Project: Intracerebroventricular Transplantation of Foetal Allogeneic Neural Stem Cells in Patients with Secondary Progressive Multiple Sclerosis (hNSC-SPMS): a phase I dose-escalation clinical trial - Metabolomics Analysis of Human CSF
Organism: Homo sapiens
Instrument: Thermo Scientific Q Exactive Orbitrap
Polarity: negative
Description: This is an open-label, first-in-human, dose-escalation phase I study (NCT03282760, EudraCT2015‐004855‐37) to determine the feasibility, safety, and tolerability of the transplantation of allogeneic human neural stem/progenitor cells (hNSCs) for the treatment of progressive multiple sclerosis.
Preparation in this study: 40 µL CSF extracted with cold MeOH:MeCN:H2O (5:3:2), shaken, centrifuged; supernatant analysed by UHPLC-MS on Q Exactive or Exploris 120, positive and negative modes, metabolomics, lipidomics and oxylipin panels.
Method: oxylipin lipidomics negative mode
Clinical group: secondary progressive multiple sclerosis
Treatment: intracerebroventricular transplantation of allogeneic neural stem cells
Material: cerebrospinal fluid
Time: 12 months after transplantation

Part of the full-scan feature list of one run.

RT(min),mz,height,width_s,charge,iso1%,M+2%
3.35,243.160,7.3e4,5,1,15,-
3.35,217.112,3.3e4,52,-,-,-
3.36,116.920,4.9e4,85,-,-,-
3.37,329.234,1.8e5,4,1,20,-
3.37,257.140,2.9e4,3,-,-,-
3.38,199.133,8.8e4,87,-,-,-
3.38,201.149,5.1e4,1,-,-,-
3.38,101.932,4.9e4,1,-,-,-
3.38,164.926,1.5e5,97,-,-,-
3.39,510.119,1.5e5,190,-,-,-
3.39,338.984,3.0e5,6,-,-,-
3.39,223.678,2.7e5,3,-,-,-
3.39,150.008,2.6e5,4,-,-,-
3.39,277.033,1.9e5,3,-,-,-
3.39,135.044,1.1e5,2,-,-,-
3.39,135.047,1.0e5,2,-,-,-
3.40,355.029,3.1e5,5,-,-,-
3.40,243.035,3.1e5,3,-,-,-
3.40,221.048,2.3e5,3,-,-,-
3.40,357.014,2.0e5,3,-,-,-
3.40,192.980,1.8e5,3,-,-,-
3.40,375.024,1.7e5,4,-,-,-
3.40,166.043,1.5e5,2,-,-,-
3.40,222.317,1.4e5,2,-,-,-
3.40,222.060,1.4e5,3,-,-,-
3.40,530.042,1.3e5,3,-,-,-
3.40,158.978,1.2e5,110,-,-,-
3.40,160.892,8.9e4,93,-,-,-
3.40,601.026,8.4e4,3,-,-,-
3.40,112.039,7.6e4,5,-,-,-
3.40,284.085,2.0e5,3,-,-,-
3.40,241.447,1.5e5,3,-,-,-
3.40,729.179,1.4e5,23,-,-,-
3.40,411.239,1.1e5,3,-,-,-
3.41,463.234,2.9e5,3,-,-,-
3.41,351.034,2.2e5,3,-,-,-
3.41,224.672,1.9e5,3,-,-,-
3.41,381.966,1.9e5,4,-,-,-
3.41,225.757,1.5e5,3,-,-,-
3.41,384.950,1.4e5,2,-,-,-
